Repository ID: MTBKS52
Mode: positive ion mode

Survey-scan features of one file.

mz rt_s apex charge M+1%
102.026 437 4.1e0 - -
115.968 437 1.4e1 - -
110.019 438 2.8e1 - -
100.014 438 6.1e0 - -
141.961 438 4.4e1 - -
115.962 439 1.5e1 - -
114.975 439 1.2e1 - -
142.968 439 1.0e1 - -
303.878 440 6.9e0 - -
131.968 440 6.1e0 - -
139.990 440 1.6e1 - -
187.966 440 7.1e0 - -
141.002 441 7.7e0 - -
112.018 441 3.1e1 - -
111.984 442 1.8e1 - -
171.147 442 5.1e0 - -
473.141 443 1.9e1 - -
127.038 443 8.1e0 - -
112.519 443 6.1e0 - -
102.014 443 9.1e0 - -
474.152 443 8.1e0 - -
130.008 444 1.0e1 - -
169.980 444 2.0e1 - -
143.960 444 1.1e1 - -
208.954 445 5.1e0 - -
110.526 445 5.1e0 - -
131.974 446 6.1e0 - -
199.983 446 6.1e0 - -
258.881 447 1.0e1 - -
159.964 448 1.8e1 - -
396.222 448 8.1e0 - -
114.974 448 1.3e1 - -
140.982 448 6.0e0 - -
139.985 449 1.1e1 - -
510.191 449 1.8e1 - -
111.521 449 1.6e1 - -
102.017 450 1.5e1 - -
147.119 450 4.5e1 - -
115.966 450 1.8e1 - -
184.984 450 8.2e0 - -
156.994 450 6.1e0 - -
141.965 451 3.8e1 - -
525.108 452 7.1e0 - -
139.997 453 8.1e0 - -
107.090 453 7.1e0 - -
159.119 453 3.9e1 - -
135.119 453 2.8e1 - -
596.295 453 2.0e1 - -
489.366 453 1.8e1 - -
154.989 453 1.6e1 - -
1101.558 453 1.2e1 - -
251.079 453 1.2e1 - -
885.247 453 1.1e1 - -
255.078 453 6.1e0 - -
481.321 454 2.5e1 - -
133.106 454 2.4e1 - -
880.274 454 1.6e1 1 37
599.179 454 1.2e1 - -
998.448 454 7.2e0 - -
127.970 454 5.1e0 - -
716.064 454 5.1e0 - -
177.130 454 3.9e1 - -
147.117 454 2.4e1 - -
111.521 454 9.2e0 - -
111.084 454 5.1e0 - -
376.310 455 3.8e1 - -
253.070 455 1.7e1 - -
617.296 455 1.1e1 - -
283.059 455 8.0e0 - -
140.992 455 5.1e0 - -
265.085 455 5.0e0 - -
165.126 455 3.4e1 - -
236.942 455 6.1e0 - -
112.521 456 6.4e0 - -
308.093 456 1.8e1 - -
159.960 456 9.1e0 - -
117.938 456 6.1e0 - -
145.935 457 1.6e1 - -
169.978 457 1.3e1 - -
158.001 457 2.4e1 - -
115.967 458 1.2e1 - -
133.102 459 3.7e1 - -
107.083 459 7.1e0 - -
121.101 459 2.4e1 - -
750.312 460 1.9e1 - -
467.277 460 1.5e1 - -
107.087 460 1.3e1 - -
452.221 461 1.6e1 - -
497.216 461 9.1e0 - -
137.093 461 9.1e0 - -
369.007 461 7.1e0 - -
239.067 461 1.6e1 - -
169.975 461 1.1e1 - -
182.980 461 1.0e1 - -
115.072 461 9.1e0 - -
131.972 462 4.4e0 - -
119.084 462 2.1e1 - -
180.150 463 3.7e1 - -
386.019 463 5.1e0 - -
113.018 464 5.1e0 - -
